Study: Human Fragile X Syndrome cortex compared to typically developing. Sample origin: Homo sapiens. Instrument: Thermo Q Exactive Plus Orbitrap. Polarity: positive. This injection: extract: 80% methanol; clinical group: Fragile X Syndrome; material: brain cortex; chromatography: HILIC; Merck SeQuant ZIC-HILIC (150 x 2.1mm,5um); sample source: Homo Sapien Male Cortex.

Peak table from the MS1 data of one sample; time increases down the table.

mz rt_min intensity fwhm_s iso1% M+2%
84.081 5.78 3.4e5 16 - -
197.053 5.78 2.4e5 22 - -
110.035 5.81 3.8e5 20 - -
202.071 5.81 3.0e5 13 - -
249.096 5.81 2.6e5 23 - -
306.166 5.81 2.5e5 11 - -
94.066 5.81 1.9e5 11 - -
183.185 5.81 1.9e5 9 - -
386.159 5.81 1.5e5 23 - -
247.105 5.81 1.3e5 19 - -
174.076 5.81 1.1e5 40 - -
270.085 5.81 9.0e4 20 - -
147.065 5.81 8.5e4 30 - -
83.086 5.81 6.1e4 26 - -
156.042 5.83 5.5e5 7 - -
144.982 5.83 3.8e5 6 - -
129.139 5.83 2.7e5 34 - -
115.087 5.83 1.6e5 24 - -
257.147 5.83 1.5e5 11 - -
174.112 5.83 1.4e5 27 - -
159.100 5.83 1.4e5 16 - -
239.106 5.83 1.3e5 9 - -
184.064 5.83 1.2e5 16 - -
316.223 5.83 1.1e5 21 - -
217.064 5.83 1.0e5 13 - -
567.137 5.83 9.6e4 20 - -
413.141 5.83 9.3e4 31 - -
275.171 5.83 8.3e4 17 - -
134.031 5.83 8.1e4 16 - -
174.124 5.83 7.8e4 16 - -
279.134 5.83 7.8e4 20 - -
342.177 5.83 7.3e4 17 - -
213.027 5.83 7.2e4 17 - -
162.112 5.83 5.3e4 11 - -
102.055 5.86 4.7e5 19 - -
465.134 5.86 3.0e5 19 - -
87.027 5.86 2.7e5 16 - -
220.129 5.86 2.7e5 19 - -
502.158 5.86 2.2e5 30 - -
151.058 5.86 1.6e5 14 - -
360.201 5.86 1.4e5 14 - -
232.129 5.86 1.1e5 33 - -
319.194 5.86 1.1e5 17 - -
288.191 5.86 9.2e4 30 - -
292.150 5.86 7.3e4 23 - -
105.037 5.86 7.3e4 10 - -
120.019 5.86 6.3e4 10 - -
332.096 5.86 5.9e4 29 - -
314.269 5.86 5.6e4 11 - -
192.098 5.86 5.3e4 9 - -
127.073 5.88 5.5e5 17 - -
164.092 5.88 4.4e5 16 - -
100.051 5.88 2.1e5 4 - -
137.063 5.88 1.9e5 14 - -
118.101 5.88 1.8e5 16 - -
137.030 5.88 1.7e5 11 - -
118.073 5.88 1.7e5 11 - -
150.052 5.88 1.6e5 16 - -
115.039 5.88 1.3e5 17 - -
233.113 5.88 1.2e5 17 - -
176.068 5.88 1.0e5 17 - -
324.122 5.88 9.4e4 13 - -
372.151 5.88 9.3e4 32 - -
142.123 5.88 9.2e4 72 - -
240.142 5.88 8.1e4 9 - -
86.006 5.88 7.0e4 34 - -
97.029 5.88 6.2e4 10 - -
134.060 5.88 5.3e4 20 - -
72.081 5.90 6.6e5 29 - -
314.146 5.90 3.2e5 20 - -
137.055 5.90 1.5e5 16 - -
150.064 5.90 1.4e5 17 - -
120.093 5.90 1.1e5 10 - -
111.044 5.90 1.1e5 24 - -
151.056 5.90 8.5e4 17 - -
143.082 5.90 8.3e4 25 - -
274.092 5.90 7.9e4 20 - -
205.092 5.90 6.1e4 9 - -
214.118 5.93 5.8e5 34 - -
188.128 5.93 4.9e5 29 - -
146.165 5.93 3.6e5 37 - -
319.107 5.93 1.9e5 22 - -
150.065 5.93 1.5e5 9 - -
115.054 5.93 5.5e4 6 - -
318.191 5.95 5.1e5 26 - -
126.066 5.95 4.2e5 16 - -
159.092 5.95 3.0e5 22 - -
132.081 5.95 2.5e5 14 - -
293.075 5.95 1.0e5 29 - -
216.044 5.95 7.0e4 20 - -
146.060 5.98 6.5e5 20 - -
118.065 5.98 4.3e5 23 - -
144.081 5.98 3.4e5 19 - -
170.060 5.98 1.8e5 12 - -
273.090 5.98 1.7e5 26 - -
474.181 5.98 1.3e5 17 - -
160.108 5.98 8.2e4 13 - -
194.022 5.98 6.0e4 13 - -
156.102 5.98 6.0e4 19 - -
169.061 5.98 6.0e4 13 - -
